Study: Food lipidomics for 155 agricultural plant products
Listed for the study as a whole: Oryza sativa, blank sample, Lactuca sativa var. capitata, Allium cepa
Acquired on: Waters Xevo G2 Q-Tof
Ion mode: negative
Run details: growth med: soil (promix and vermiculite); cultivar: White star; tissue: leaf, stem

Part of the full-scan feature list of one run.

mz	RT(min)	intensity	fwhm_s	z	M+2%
622.4273	3.15	3.4e2	3	-	-
759.4796	3.15	3.3e2	6	-	-
636.4147	3.16	2.7e2	3	-	-
221.8406	3.18	4.5e2	10	-	-
981.3390	3.19	3.8e2	5	-	-
322.7110	3.19	3.5e2	6	-	-
786.5318	3.21	8.2e2	6	-	-
842.5003	3.21	5.0e2	4	-	-
853.4867	3.21	4.2e2	5	-	-
691.4423	3.21	3.2e2	5	-	-
905.4875	3.21	2.9e2	6	-	-
978.4202	3.23	3.8e2	2	-	-
874.2861	3.23	3.4e2	4	-	-
697.4771	3.23	2.4e2	6	-	-
799.4666	3.23	2.2e2	3	-	-
813.3895	3.25	3.3e2	4	-	-
144.9234	3.25	2.8e2	2	-	-
854.4841	3.25	2.7e2	3	-	-
818.5494	3.26	6.2e2	7	-	-
144.8788	3.26	4.0e2	4	-	-
195.8113	3.27	6.6e2	7	-	-
695.4621	3.28	4.4e2	4	-	-
861.4078	3.28	2.7e2	4	-	-
219.8469	3.28	6.8e2	8	-	-
255.8231	3.28	4.7e2	5	-	-
322.7162	3.28	3.5e2	4	-	-
159.9769	3.28	2.8e2	3	-	-
621.4353	3.28	2.8e2	3	-	-
672.4666	3.28	2.7e2	2	-	-
816.5213	3.29	4.3e2	3	-	-
834.4711	3.29	7.7e2	2	-	-
619.4284	3.29	7.0e2	2	-	-
101.9339	3.29	2.3e2	1	-	-
836.4223	3.31	4.6e2	3	-	-
182.8371	3.31	2.0e2	2	-	-
384.1984	3.31	2.8e2	2	-	-
695.4742	3.32	5.2e2	2	-	-
144.8844	3.32	4.7e2	1	-	-
221.8442	3.32	4.4e2	2	-	-
760.4841	3.32	3.9e2	3	-	-
815.3657	3.32	3.3e2	2	-	-
158.9765	3.32	7.0e2	9	-	-
829.5011	3.32	3.9e2	2	-	-
383.1941	3.32	3.7e2	2	-	-
1015.5688	3.32	3.6e2	3	-	-
402.1684	3.32	2.4e2	3	-	-
671.4657	3.33	5.6e2	2	-	-
634.4440	3.33	4.6e2	3	-	-
531.3716	3.33	4.1e2	4	-	-
257.8186	3.33	3.4e2	4	-	-
219.8457	3.34	6.2e2	4	-	-
1143.6294	3.34	5.1e2	2	1	-
759.4817	3.34	5.1e2	4	-	-
144.9247	3.34	2.0e2	5	-	-
1013.5585	3.34	7.3e2	4	-	-
739.4544	3.34	6.9e2	6	-	-
825.5459	3.34	5.1e2	3	-	-
740.4768	3.34	2.7e2	3	-	-
803.4922	3.35	3.4e2	7	-	-
876.2925	3.35	2.1e2	4	-	-
941.4308	3.36	5.6e2	3	-	-
878.2782	3.36	3.6e2	4	-	-
980.5704	3.36	3.4e2	8	-	-
101.9362	3.36	3.0e2	9	-	-
969.5762	3.36	2.6e2	4	-	-
318.7172	3.36	2.2e2	4	-	-
907.4762	3.37	5.2e2	4	1	-
624.4445	3.41	7.7e2	5	-	-
671.4794	3.41	7.2e2	4	-	-
727.4541	3.42	5.2e2	6	-	-
635.4572	3.42	5.2e2	6	-	-
844.5045	3.42	3.7e2	6	-	-
160.8428	3.42	2.0e2	8	-	-
142.8849	3.43	2.5e2	9	-	-
827.5047	3.45	8.2e2	5	-	-
829.4999	3.46	5.4e2	4	-	-
729.4736	3.46	3.6e2	10	-	-
913.4602	3.49	8.0e2	8	-	-
658.3489	3.49	3.1e2	7	-	-
697.4734	3.49	2.5e2	11	-	-
657.3573	3.52	6.4e2	7	-	-
931.5606	3.55	8.4e2	6	-	-
1586.9915	3.55	4.5e2	10	-	-
885.3606	3.59	6.9e2	14	-	-
792.5256	3.59	6.4e2	12	-	-
144.8806	3.64	6.6e2	13	-	-
1513.9958	3.64	5.6e2	9	-	-
1437.9612	3.64	5.4e2	9	-	-
887.3615	3.64	4.1e2	21	-	-
1524.0198	3.64	4.0e2	15	-	-
324.7184	3.64	3.7e2	13	-	-
1453.9794	3.67	3.5e2	6	-	-
1588.0108	3.67	2.5e2	11	-	-
798.5333	3.70	3.5e2	12	-	-
982.5017	3.73	6.0e2	10	-	-
784.5046	3.80	2.2e2	16	-	-
698.4766	3.84	6.4e2	14	-	-
764.5223	3.84	3.1e2	10	-	-
765.5375	3.84	2.4e2	18	-	-
671.4687	3.87	6.9e2	10	-	-
